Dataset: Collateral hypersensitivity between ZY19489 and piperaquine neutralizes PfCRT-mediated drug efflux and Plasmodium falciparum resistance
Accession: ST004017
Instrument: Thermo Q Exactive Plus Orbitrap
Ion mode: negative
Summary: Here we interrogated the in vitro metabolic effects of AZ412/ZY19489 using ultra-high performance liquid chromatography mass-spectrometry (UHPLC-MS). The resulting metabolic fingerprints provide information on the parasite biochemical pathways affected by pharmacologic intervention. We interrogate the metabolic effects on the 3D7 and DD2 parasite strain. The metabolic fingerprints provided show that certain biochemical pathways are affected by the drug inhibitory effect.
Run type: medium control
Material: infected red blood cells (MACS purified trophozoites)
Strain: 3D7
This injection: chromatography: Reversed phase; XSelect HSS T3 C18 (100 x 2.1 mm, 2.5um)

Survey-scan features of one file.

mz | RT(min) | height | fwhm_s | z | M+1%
193.014 | 14.45 | 6.9e4 | 5 | - | -
260.151 | 14.46 | 1.6e5 | 19 | - | -
217.089 | 14.47 | 7.1e4 | 8 | - | -
171.067 | 14.50 | 4.1e5 | 8 | 1 | 10
211.098 | 14.50 | 3.4e5 | 7 | 1 | 13
256.960 | 14.50 | 2.1e5 | 49 | - | -
200.130 | 14.50 | 2.0e5 | 13 | - | -
218.031 | 14.50 | 1.9e5 | 13 | - | -
175.061 | 14.50 | 1.4e5 | 7 | - | -
173.046 | 14.50 | 9.3e4 | 7 | - | -
154.948 | 14.50 | 8.9e4 | 5 | - | -
246.135 | 14.50 | 8.7e4 | 52 | - | -
153.016 | 14.50 | 7.7e4 | 17 | - | -
194.031 | 14.50 | 7.1e4 | 15 | - | -
195.027 | 14.50 | 6.8e4 | 16 | - | -
161.082 | 14.51 | 4.0e5 | 7 | 1 | 8
217.035 | 14.51 | 8.6e4 | 15 | - | -
186.041 | 14.51 | 6.9e4 | 6 | - | -
189.041 | 14.51 | 6.2e4 | 6 | - | -
263.035 | 14.52 | 7.4e4 | 13 | - | -
281.123 | 14.53 | 1.0e5 | 6 | - | -
219.028 | 14.54 | 1.5e5 | 14 | - | -
262.039 | 14.54 | 1.1e5 | 13 | - | -
391.311 | 14.54 | 7.1e4 | 8 | 1 | 25
261.042 | 14.54 | 6.2e4 | 11 | - | -
196.976 | 14.55 | 2.3e5 | 5 | - | -
394.885 | 14.55 | 9.0e4 | 53 | - | -
189.094 | 14.56 | 2.0e5 | 8 | - | -
191.980 | 14.56 | 1.2e5 | 5 | - | -
251.112 | 14.56 | 1.1e5 | 7 | - | -
259.098 | 14.56 | 7.1e4 | 5 | - | -
279.107 | 14.56 | 6.3e4 | 17 | - | -
227.091 | 14.58 | 6.1e4 | 8 | - | -
415.355 | 14.59 | 2.1e5 | 12 | 1 | 25
143.033 | 14.60 | 2.1e5 | 2 | - | -
143.032 | 14.60 | 9.1e4 | 2 | - | -
143.032 | 14.60 | 6.9e4 | 2 | - | -
143.038 | 14.61 | 8.2e4 | 4 | - | -
216.067 | 14.61 | 6.9e4 | 6 | - | -
287.078 | 14.62 | 1.1e5 | 5 | - | -
219.143 | 14.62 | 8.4e4 | 5 | - | -
340.214 | 14.62 | 6.7e4 | 72 | 1 | 24
188.036 | 14.62 | 6.7e4 | 6 | - | -
199.062 | 14.63 | 2.1e5 | 8 | 1 | 9
364.163 | 14.63 | 8.7e4 | 7 | - | -
144.046 | 14.64 | 2.7e5 | 6 | - | -
288.902 | 14.64 | 1.7e5 | 5 | - | -
114.933 | 14.64 | 1.3e5 | 6 | - | -
356.034 | 14.65 | 1.6e5 | 5 | - | -
296.137 | 14.66 | 7.7e4 | 6 | - | -
217.003 | 14.67 | 5.5e5 | 75 | - | -
174.961 | 14.67 | 7.9e4 | 3 | - | -
286.239 | 14.68 | 5.1e5 | 9 | 1 | 18
196.939 | 14.70 | 6.9e5 | 16 | - | -
157.051 | 14.70 | 2.4e5 | 7 | 1 | 8
309.056 | 14.70 | 2.2e5 | 6 | 1 | 14
219.143 | 14.70 | 8.7e4 | 6 | - | -
136.041 | 14.70 | 8.2e4 | 6 | - | -
158.082 | 14.71 | 3.8e5 | 7 | 1 | 9
113.061 | 14.71 | 6.3e4 | 15 | - | -
272.115 | 14.73 | 3.8e5 | 7 | 1 | 13
211.098 | 14.74 | 5.1e5 | 9 | 1 | 13
182.989 | 14.74 | 4.0e5 | 37 | - | -
228.125 | 14.74 | 3.0e5 | 7 | - | -
355.261 | 14.74 | 2.4e5 | 11 | 1 | 18
205.072 | 14.74 | 1.8e5 | 7 | - | -
259.167 | 14.74 | 7.0e4 | 10 | - | -
145.051 | 14.74 | 6.6e4 | 54 | - | -
219.143 | 14.78 | 9.1e4 | 9 | - | -
202.988 | 14.78 | 8.6e4 | 47 | - | -
142.021 | 14.78 | 7.8e4 | 73 | - | -
172.992 | 14.80 | 1.8e5 | 5 | - | -
159.057 | 14.84 | 9.3e4 | 6 | - | -
174.961 | 14.86 | 6.6e4 | 15 | - | -
221.024 | 14.87 | 7.7e4 | 48 | - | -
198.005 | 14.87 | 6.3e4 | 5 | - | -
268.133 | 14.88 | 1.2e5 | 13 | 1 | 14
219.992 | 14.89 | 7.5e4 | 31 | 1 | 25
151.023 | 14.89 | 6.9e4 | 45 | - | -
232.156 | 14.90 | 5.8e5 | 16 | 1 | 12
196.939 | 14.91 | 6.1e5 | 40 | - | -
217.035 | 14.91 | 1.6e5 | 42 | - | -
153.016 | 14.91 | 8.5e4 | 50 | - | -
217.072 | 14.92 | 4.7e5 | 7 | 1 | 10
208.135 | 14.93 | 4.7e5 | 9 | 1 | 14
226.000 | 14.95 | 6.5e4 | 6 | - | -
194.031 | 14.97 | 1.1e5 | 49 | - | -
150.024 | 14.97 | 6.9e4 | 30 | - | -
203.035 | 14.97 | 6.7e4 | 18 | - | -
195.027 | 14.98 | 1.1e5 | 27 | - | -
152.019 | 14.98 | 6.1e4 | 50 | - | -
263.035 | 14.99 | 1.6e5 | 40 | - | -
244.156 | 14.99 | 1.4e5 | 15 | - | -
302.162 | 14.99 | 1.3e5 | 12 | - | -
169.049 | 14.99 | 1.1e5 | 72 | - | -
304.177 | 14.99 | 1.0e5 | 17 | - | -
300.182 | 14.99 | 8.6e4 | 16 | - | -
243.172 | 14.99 | 8.3e4 | 34 | - | -
219.143 | 14.99 | 8.2e4 | 6 | - | -
131.014 | 14.99 | 6.4e4 | 28 | - | -
218.032 | 15.00 | 3.3e5 | 41 | - | -
213.077 | 15.00 | 6.9e4 | 7 | - | -
280.133 | 15.01 | 8.8e4 | 13 | - | -
262.039 | 15.03 | 2.4e5 | 41 | - | -
171.103 | 15.04 | 7.2e5 | 3 | - | -
169.087 | 15.04 | 4.2e5 | 10 | 1 | 11
164.036 | 15.04 | 3.2e5 | 5 | - | -
219.028 | 15.04 | 2.4e5 | 42 | - | -
261.042 | 15.04 | 1.5e5 | 42 | - | -
184.098 | 15.04 | 1.1e5 | 72 | - | -
219.143 | 15.04 | 8.5e4 | 3 | - | -
165.039 | 15.04 | 8.0e4 | 21 | - | -
275.151 | 15.04 | 6.9e4 | 66 | - | -
238.038 | 15.05 | 7.5e4 | 49 | - | -
222.023 | 15.06 | 6.5e4 | 5 | - | -
239.034 | 15.06 | 6.5e4 | 45 | - | -
284.115 | 15.07 | 2.1e5 | 5 | 1 | 12
270.135 | 15.07 | 1.5e5 | 7 | - | -
187.062 | 15.07 | 1.3e5 | 13 | - | -
220.027 | 15.07 | 9.7e4 | 49 | - | -
289.166 | 15.08 | 2.3e5 | 37 | - | -
151.020 | 15.08 | 1.0e5 | 51 | - | -
202.109 | 15.08 | 6.3e4 | 11 | - | -
284.224 | 15.09 | 7.4e4 | 23 | - | -
293.140 | 15.09 | 6.1e4 | 7 | - | -
183.103 | 15.10 | 1.1e5 | 12 | - | -
129.056 | 15.11 | 2.6e5 | 43 | 1 | 10
253.075 | 15.11 | 7.8e4 | 8 | - | -
286.239 | 15.11 | 5.6e5 | 9 | 1 | 16
263.112 | 15.11 | 2.5e5 | 8 | - | -
239.091 | 15.11 | 2.0e5 | 8 | 1 | 12
192.067 | 15.11 | 1.0e5 | 6 | - | -
219.105 | 15.11 | 6.7e4 | 7 | - | -
247.117 | 15.12 | 4.9e5 | 9 | 1 | 11
262.116 | 15.12 | 1.2e5 | 8 | - | -
139.077 | 15.12 | 1.1e5 | 11 | - | -
287.129 | 15.12 | 9.4e4 | 8 | - | -
174.988 | 15.12 | 8.9e4 | 6 | - | -
202.114 | 15.13 | 4.1e5 | 8 | 1 | 9
264.131 | 15.13 | 4.0e5 | 9 | 1 | 9
246.121 | 15.13 | 2.4e5 | 9 | 1 | 10
205.106 | 15.13 | 2.4e5 | 8 | - | -
357.049 | 15.13 | 1.7e5 | 7 | - | -
317.121 | 15.13 | 1.4e5 | 8 | - | -
146.061 | 15.13 | 1.4e5 | 5 | - | -
144.046 | 15.13 | 1.0e5 | 5 | - | -
217.126 | 15.13 | 7.5e4 | 8 | - | -
317.197 | 15.13 | 7.5e4 | 5 | - | -
319.213 | 15.14 | 6.5e5 | 5 | 1 | 18
273.114 | 15.14 | 6.3e5 | 8 | 1 | 9
327.199 | 15.14 | 5.1e5 | 5 | 1 | 18
241.106 | 15.14 | 4.3e5 | 7 | 1 | 10
358.224 | 15.14 | 1.3e5 | 11 | 1 | 23
326.203 | 15.14 | 1.3e5 | 5 | - | -
316.124 | 15.14 | 1.2e5 | 9 | - | -
271.121 | 15.14 | 1.1e5 | 8 | - | -
343.099 | 15.14 | 9.3e4 | 8 | - | -
341.195 | 15.14 | 6.4e4 | 6 | - | -
272.117 | 15.15 | 4.6e5 | 8 | 1 | 9
167.072 | 15.15 | 1.5e5 | 8 | - | -
169.062 | 15.15 | 1.2e5 | 8 | - | -
255.091 | 15.15 | 8.7e4 | 8 | - | -
195.080 | 15.15 | 7.5e4 | 8 | - | -
389.275 | 15.16 | 8.3e4 | 9 | - | -
333.193 | 15.16 | 7.4e4 | 7 | - | -
221.121 | 15.16 | 6.9e4 | 8 | - | -
315.182 | 15.17 | 8.4e4 | 6 | - | -
341.245 | 15.17 | 6.7e4 | 61 | - | -
260.100 | 15.18 | 1.2e5 | 7 | - | -
388.271 | 15.19 | 3.4e5 | 12 | - | -
224.130 | 15.19 | 2.6e5 | 11 | 1 | 14
261.096 | 15.19 | 2.4e5 | 7 | - | -
258.135 | 15.19 | 1.9e5 | 24 | - | -
260.106 | 15.19 | 9.3e4 | 7 | - | -
159.107 | 15.19 | 9.2e4 | 5 | - | -
159.089 | 15.19 | 7.9e4 | 4 | - | -
386.256 | 15.19 | 7.2e4 | 13 | - | -
245.121 | 15.19 | 6.8e4 | 14 | - | -
345.277 | 15.21 | 2.1e5 | 9 | - | -
384.240 | 15.21 | 9.9e4 | 8 | - | -
186.077 | 15.22 | 2.1e5 | 12 | - | -
231.088 | 15.22 | 2.0e5 | 7 | - | -
214.145 | 15.22 | 1.8e5 | 23 | - | -
401.339 | 15.22 | 8.5e4 | 12 | - | -
143.108 | 15.23 | 7.2e5 | 90 | - | -
242.140 | 15.23 | 2.3e5 | 22 | 1 | 14
305.024 | 15.23 | 2.2e5 | 6 | 1 | 17
242.213 | 15.23 | 9.1e4 | 14 | - | -
316.214 | 15.23 | 7.7e4 | 14 | - | -
203.093 | 15.24 | 1.0e5 | 23 | - | -
219.143 | 15.24 | 8.4e4 | 23 | - | -
264.138 | 15.25 | 6.6e5 | 16 | 1 | 14
198.114 | 15.25 | 3.6e5 | 34 | 1 | 12
232.105 | 15.27 | 6.3e4 | 7 | - | -
274.167 | 15.28 | 7.5e5 | 16 | 1 | 16
251.112 | 15.28 | 3.2e5 | 10 | - | -
189.094 | 15.28 | 2.2e5 | 8 | - | -
374.256 | 15.28 | 2.0e5 | 7 | 1 | 16
227.091 | 15.28 | 1.4e5 | 10 | - | -
259.098 | 15.28 | 1.1e5 | 8 | - | -
